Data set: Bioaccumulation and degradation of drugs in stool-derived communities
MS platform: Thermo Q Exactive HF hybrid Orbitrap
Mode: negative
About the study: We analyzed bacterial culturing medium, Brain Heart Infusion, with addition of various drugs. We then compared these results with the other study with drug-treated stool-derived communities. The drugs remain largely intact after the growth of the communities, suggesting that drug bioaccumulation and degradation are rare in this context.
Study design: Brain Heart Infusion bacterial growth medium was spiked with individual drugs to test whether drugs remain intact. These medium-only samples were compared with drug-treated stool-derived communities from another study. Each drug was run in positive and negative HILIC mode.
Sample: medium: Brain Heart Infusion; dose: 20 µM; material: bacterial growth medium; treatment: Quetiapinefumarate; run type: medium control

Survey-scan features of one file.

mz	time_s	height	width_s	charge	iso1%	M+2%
135.894	135	2.8e5	4	-	-	-
265.083	135	2.3e5	3	-	-	-
193.979	135	2.3e5	3	-	-	-
315.075	135	1.4e5	2	-	-	-
329.127	135	1.2e6	3	1	25	30
82.971	135	1.2e6	3	-	-	-
160.877	135	4.9e5	5	-	-	-
158.045	135	4.5e5	3	-	-	-
115.920	135	3.0e5	7	-	-	-
195.976	135	3.0e5	3	-	-	-
231.044	135	2.0e5	2	-	-	-
197.973	135	1.5e5	2	-	-	-
200.067	135	9.5e5	2	-	-	-
221.024	135	7.5e5	2	-	-	-
251.059	135	5.6e5	2	-	-	-
215.082	135	4.3e5	2	-	-	-
364.182	135	1.5e5	2	-	-	-
193.090	135	1.5e5	2	-	-	-
156.865	135	1.4e5	5	-	-	-
245.114	136	1.3e6	2	-	-	-
217.030	136	1.0e6	5	-	-	-
160.879	136	9.9e5	2	-	-	-
162.876	136	9.2e5	2	-	-	-
328.094	136	8.6e5	2	-	-	-
238.041	136	7.0e5	2	-	-	-
247.049	136	6.8e5	2	-	-	-
300.156	136	6.5e5	2	-	-	-
527.192	136	6.4e5	2	-	-	-
334.177	136	6.4e5	2	-	-	-
231.098	136	6.3e5	5	-	-	-
488.262	136	6.2e5	2	-	-	-
362.185	136	5.8e5	2	-	-	-
167.001	136	5.7e5	2	-	-	-
170.057	136	5.3e5	2	-	-	-
370.154	136	5.3e5	2	1	28	-
290.104	136	5.1e5	2	-	-	-
373.177	136	5.0e5	2	-	-	-
330.167	136	4.7e5	2	-	-	-
423.181	136	4.6e5	2	-	-	-
164.002	136	4.6e5	2	-	-	-
152.002	136	4.4e5	2	-	-	-
320.102	136	4.1e5	2	-	-	-
239.044	136	4.0e5	2	-	-	-
462.246	136	3.8e5	2	-	-	-
228.037	136	3.3e5	5	-	-	-
425.193	136	3.3e5	2	-	-	-
159.029	136	3.1e5	3	-	-	-
247.076	136	3.0e5	2	-	-	-
183.082	136	2.9e5	5	-	-	-
386.158	136	2.9e5	2	-	-	-
449.181	136	2.9e5	5	-	-	-
328.151	136	2.7e5	2	-	-	-
212.056	136	2.6e5	4	-	-	-
221.903	136	2.5e5	2	-	-	-
491.215	136	2.5e5	2	-	-	-
229.083	136	2.1e5	2	-	-	-
451.179	136	2.1e5	2	-	-	-
134.865	136	2.0e5	6	-	-	-
443.288	136	1.9e5	2	-	-	-
279.075	136	1.9e5	4	-	-	-
479.265	136	1.8e5	2	-	-	-
247.040	136	1.8e5	2	-	-	-
146.045	136	1.7e5	6	-	-	-
461.170	136	1.5e5	2	-	-	-
225.088	136	1.3e5	6	-	-	-
117.018	136	1.6e6	6	-	-	-
405.155	136	1.4e6	2	1	23	37
259.816	136	1.3e6	1	-	-	-
369.178	136	1.3e6	2	1	15	-
207.836	136	1.2e6	1	-	-	-
182.031	136	1.1e6	5	-	-	-
252.057	136	1.0e6	2	-	-	-
205.839	136	1.0e6	2	-	-	-
215.067	136	7.8e5	2	-	-	-
366.180	136	7.3e5	2	-	-	-
301.947	136	6.6e5	1	-	-	-
231.932	136	4.9e5	1	-	-	-
257.114	136	4.8e5	2	-	-	-
459.159	136	3.8e5	2	-	-	-
322.118	136	3.6e5	2	-	-	-
368.177	136	3.0e5	2	-	-	-
245.078	136	2.9e5	2	-	-	-
252.112	136	2.6e5	2	-	-	-
192.066	136	2.5e5	5	-	-	-
368.142	136	2.3e5	1	-	-	-
112.040	136	2.2e5	2	-	-	-
433.223	136	2.0e5	1	-	-	-
127.051	136	1.6e5	2	-	-	-
171.077	136	1.5e5	2	-	-	-
105.018	136	1.4e5	5	-	-	-
421.204	137	1.1e6	1	-	-	-
466.231	137	6.5e5	2	-	-	-
457.163	137	4.5e5	2	-	-	-
129.055	137	3.2e5	16	-	-	-
239.059	137	3.0e5	1	-	-	-
102.019	137	1.7e5	5	-	-	-
88.003	137	1.5e5	5	-	-	-
120.927	137	5.3e5	3	-	-	-
196.072	137	3.8e5	3	-	-	-
293.139	137	3.3e5	1	-	-	-
